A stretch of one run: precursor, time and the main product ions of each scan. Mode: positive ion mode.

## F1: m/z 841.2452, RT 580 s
281.0486	23
355.0705	49
371.0986	58
429.0892	24
445.1237	23
495.4331	24
519.4398	38
521.4575	58
522.4664	29
543.4385	28
567.4414	26
573.4933	40
574.4912	30
575.5030	41
576.5075	32
599.4974	18
601.5195	56
602.5145	34
623.5054	26
823.6819	23
824.6845	49
841.2372	100

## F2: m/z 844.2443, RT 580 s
184.0710	8
355.0699	7
357.0616	6
371.1019	5
544.4387	7
545.4529	54
546.4578	100
547.4661	54
548.4650	12
548.4839	9
549.4813	11
571.4646	8
572.4689	22
573.4688	7
599.5018	22
600.5049	58
601.5066	26
602.5105	4
826.6998	38
827.7020	29
841.0276	6
844.2477	20

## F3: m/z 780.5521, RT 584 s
184.0726	3
479.4102	3
480.4162	2
481.4223	5
482.4252	7
483.4290	4
492.4135	2
506.4315	3
507.4375	3
520.4485	3
521.4448	3
535.4592	3
562.4909	3
563.4849	3
577.4952	2
578.5217	2
591.5276	3
597.4800	6
721.4798	8
745.6223	16
763.6470	3
780.5524	100

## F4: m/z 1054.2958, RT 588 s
147.0651	1
207.0319	2
221.0844	7
266.9989	1
281.0512	11
295.1030	3
326.9667	1
341.0185	5
355.0702	23
369.1215	3
400.9853	1
415.0366	4
429.0888	16
489.0546	1
503.1076	14
577.1262	5
799.1790	1
1021.2366	1
1037.2681	7
1050.9302	2
1054.2949	100

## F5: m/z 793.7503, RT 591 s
263.2367	5
492.4094	6
493.4246	27
494.4281	43
495.4401	70
496.4431	97
519.4401	55
520.4435	93
521.4551	15
522.4584	29
547.4710	28
548.4752	61
549.4863	7
550.4893	17
575.5028	42
576.5058	100
577.5170	5
578.5203	14
603.5336	7
604.5375	21
776.6833	10
791.1770	5

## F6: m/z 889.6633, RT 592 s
88.0757	3
88.1129	79
89.1161	9
573.4943	2
574.4807	2
574.5013	5
575.5021	13
576.5032	34
577.5239	9
578.5162	15
589.4823	4
590.4802	6
592.4975	4
601.5184	39
602.5218	100
603.5372	13
604.5331	29
788.6089	3
823.6637	3
872.7432	9
886.9554	3

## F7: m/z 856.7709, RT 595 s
184.0728	5
261.2220	7
299.2585	4
337.2719	15
535.4719	9
557.4541	11
559.4695	100
561.4854	89
563.5009	9
571.4687	8
573.4844	6
575.4997	16
583.4702	9
585.4872	10
587.4962	4
597.4855	59
599.5023	94
601.5180	12
617.5159	5
821.7005	7
838.8026	4
839.7109	68

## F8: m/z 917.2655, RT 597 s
223.0636	7
281.0503	10
283.0459	7
341.0159	8
355.0704	29
356.0729	13
357.0689	12
371.0986	28
372.1020	15
373.0976	9
429.0901	14
431.0889	10
446.1225	9
447.1198	11
603.5277	14
604.5394	33
605.5408	46
606.5464	17
849.7015	6
899.7548	17
900.7130	14
917.2657	100

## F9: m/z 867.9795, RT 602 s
88.1135	86
89.1160	24
184.0739	21
233.1805	23
523.4630	32
523.4834	48
535.4841	44
564.8125	27
571.4825	20
573.4831	24
577.5007	24
578.5187	59
578.5569	32
579.5276	74
580.5325	100
587.4967	24
595.4745	46
597.4879	32
608.5648	32
611.8789	30
623.5021	43
850.7293	46

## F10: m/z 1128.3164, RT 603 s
147.0652	1
207.0317	1
221.0839	6
266.9984	1
281.0511	7
295.1027	3
341.0173	4
355.0702	17
369.1220	2
400.9850	1
415.0366	2
429.0887	20
489.0557	1
503.1072	8
577.1241	2
651.1376	2
873.2023	1
1095.2594	1
1111.2877	7
1124.7118	1
1128.3132	100

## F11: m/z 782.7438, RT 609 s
184.0733	14
481.4238	10
495.4403	22
509.4561	100
523.4719	65
537.4854	69
551.5052	11
565.5158	22
579.5377	2

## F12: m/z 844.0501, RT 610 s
124.9943	5
184.0724	67
243.2135	15
261.2233	8
264.2679	12
427.3393	10
523.4646	49
545.4510	17
547.4716	39
548.4747	17
549.4692	17
549.4917	8
563.4240	11
571.4676	37
577.4180	17
577.5329	95
599.5127	47
603.5178	12
605.5471	18
825.6990	100
841.0076	21

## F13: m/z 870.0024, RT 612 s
184.0782	27
264.2683	28
265.2681	30
524.4855	23
549.4867	40
551.4866	100
571.4587	41
573.4875	76
575.4880	63
578.5189	22
587.5979	38
588.6131	22
589.4845	22
589.6010	58
596.4711	33
597.4868	91
599.4848	28
599.5019	55
603.5522	28
782.5662	44
853.7175	79
853.7551	46

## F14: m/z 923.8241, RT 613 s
287.2369	8
313.2606	7
339.2889	11
575.5024	35
576.5058	57
577.5180	12
578.5216	20
600.5062	8
601.5179	57
602.5218	100
603.5341	27
604.5369	46
622.4893	8
623.5031	25
624.5068	50
625.5179	24
626.5218	46
649.5172	13
650.5219	30
888.7473	9
906.7615	84
920.8403	7

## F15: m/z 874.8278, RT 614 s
261.2192	6
262.2235	5
263.2332	5
264.2389	4
313.2715	5
314.2747	4
339.2852	4
573.4844	15
574.4880	44
575.4948	73
576.5026	89
577.5068	100
578.5186	49
579.5220	51
599.5002	27
600.5032	80
601.5066	95
602.5183	18
603.5211	23
839.7376	15
857.7452	92
871.9855	7

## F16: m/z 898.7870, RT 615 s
245.2245	4
261.2195	8
263.2348	9
265.2505	5
289.2508	3
337.2716	7
339.2871	10
525.4642	3
573.4853	3
575.4995	27
577.5149	4
597.4839	12
599.4980	95
601.5132	92
603.5278	49
617.5100	3
625.5146	29
627.5315	6
863.7451	19
881.7526	100
895.9173	8
898.7797	87

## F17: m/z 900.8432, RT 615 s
261.2195	3
263.2347	5
264.2383	3
339.2866	4
340.2909	4
575.4976	6
576.5032	12
577.5066	12
598.4862	5
599.4990	36
600.5027	76
601.5079	92
602.5180	85
603.5221	89
604.5348	30
605.5370	32
626.5198	12
627.5247	16
865.7517	16
882.7568	3
883.7611	100
897.9157	7

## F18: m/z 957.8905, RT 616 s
88.1122	39
102.1274	100
103.0874	5
103.1312	11

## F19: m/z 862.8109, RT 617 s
561.4854	23
562.4898	69
563.4955	96
564.5046	95
565.5084	100
574.4894	9
575.4995	23
576.5054	44
577.5087	54
579.5256	6
587.5014	12
588.5048	47
589.5097	61
590.5189	13
591.5242	16
601.5157	15
602.5225	60
603.5248	89
605.5397	9
827.7384	7
845.7505	39
860.0236	6

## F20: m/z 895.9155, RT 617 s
88.1132	100
89.1176	22
116.1433	18
262.2532	9
551.4976	22
576.5099	10
578.5225	27
579.5186	21
580.5291	23
595.4671	10
597.4863	9
598.5006	12
599.5174	11
600.5214	12
614.6215	9
623.5024	13
827.7098	27
860.7039	9
860.7267	19
878.7582	23
892.8592	9
892.8858	9

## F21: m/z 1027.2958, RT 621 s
184.0717	27
221.0846	5
267.0007	9
281.0417	9
281.0627	6
341.0119	15
355.0647	45
356.0587	6
356.0782	6
371.1041	35
372.0958	6
373.0984	13
429.0820	7
430.0965	5
445.1071	6
445.1230	11
503.0908	15
519.1219	9
577.5114	8
853.6845	10
853.7608	7
1027.2888	100

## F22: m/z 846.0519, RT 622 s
184.0798	48
265.2606	10
265.2859	10
546.5717	8
547.4594	15
547.4704	23
548.4492	30
548.4773	38
549.4595	23
549.4782	30
551.5142	15
572.4604	61
573.4831	100
575.4840	12
575.5121	54
588.6081	39
601.5095	55
758.5607	35
828.7166	9

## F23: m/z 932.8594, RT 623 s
74.0980	2
88.1135	1
102.0937	1
102.1274	19
575.5002	1
603.5475	1
649.5124	1
650.6285	1
651.5229	1
914.8815	2
915.8763	1
929.7432	1
929.7726	1
929.9075	1
932.8561	100

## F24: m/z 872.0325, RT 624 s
184.0777	13
264.2614	15
551.4895	17
551.5140	30
574.4800	22
575.4979	100
576.4962	31
577.5302	18
588.5809	12
597.4863	12
598.4892	40
599.5038	52
601.4881	31
612.6299	12
614.6272	12
616.6259	12
784.5909	20
854.6933	21
854.8443	27
855.7483	21
868.9282	14
869.9969	11

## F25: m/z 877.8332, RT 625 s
263.2348	3
264.2390	3
265.2464	2
575.5024	14
576.5057	50
577.5101	93
578.5161	100
579.5240	79
580.5275	63
601.5159	11
602.5222	48
603.5249	93
604.5280	82
605.5414	8
606.5443	7
842.7509	6
860.7695	31
874.9954	5

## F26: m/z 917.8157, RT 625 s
611.8758	4
612.8850	49
613.8910	100
614.8944	13
917.8201	20

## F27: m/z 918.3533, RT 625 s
612.8843	25
613.8900	100
614.8964	25
915.4241	2
918.3513	90

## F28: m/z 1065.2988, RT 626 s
184.0721	4
281.0471	7
297.0870	4
341.0199	10
343.0134	4
355.0684	20
356.0723	15
357.0670	8
357.0805	2
371.1028	23
372.0982	7
373.1014	5
429.0888	9
429.1236	2
430.0938	8
431.0886	7
445.1210	7
445.1449	2
446.1209	7
447.1175	6
906.7195	5
1065.2998	100

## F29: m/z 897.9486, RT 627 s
264.2692	40
265.2763	33
266.2754	20
552.5042	14
575.4941	17
575.5174	14
576.4997	34
577.5245	62
598.4893	36
598.5832	19
599.5038	77
600.5087	100
601.5022	24
601.5269	17
602.5255	34
615.6291	29
616.6276	37
617.6196	21
624.5150	29
625.5099	22
862.7521	22
880.7460	87

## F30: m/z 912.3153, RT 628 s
264.2677	7
287.2362	3
589.5165	2
591.5327	36
599.5044	3
603.5351	3
607.8533	15
608.8573	20
609.8667	18
610.8704	12
611.8789	8
612.8839	5
613.5178	7
613.8845	3
614.6181	9
615.5278	3
625.5170	9
627.5350	3
639.5314	3
894.8607	63
895.7756	10
912.3120	100

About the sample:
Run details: method: QTOF positive mode; run type: standard; material: pooled human plasma standard
Study: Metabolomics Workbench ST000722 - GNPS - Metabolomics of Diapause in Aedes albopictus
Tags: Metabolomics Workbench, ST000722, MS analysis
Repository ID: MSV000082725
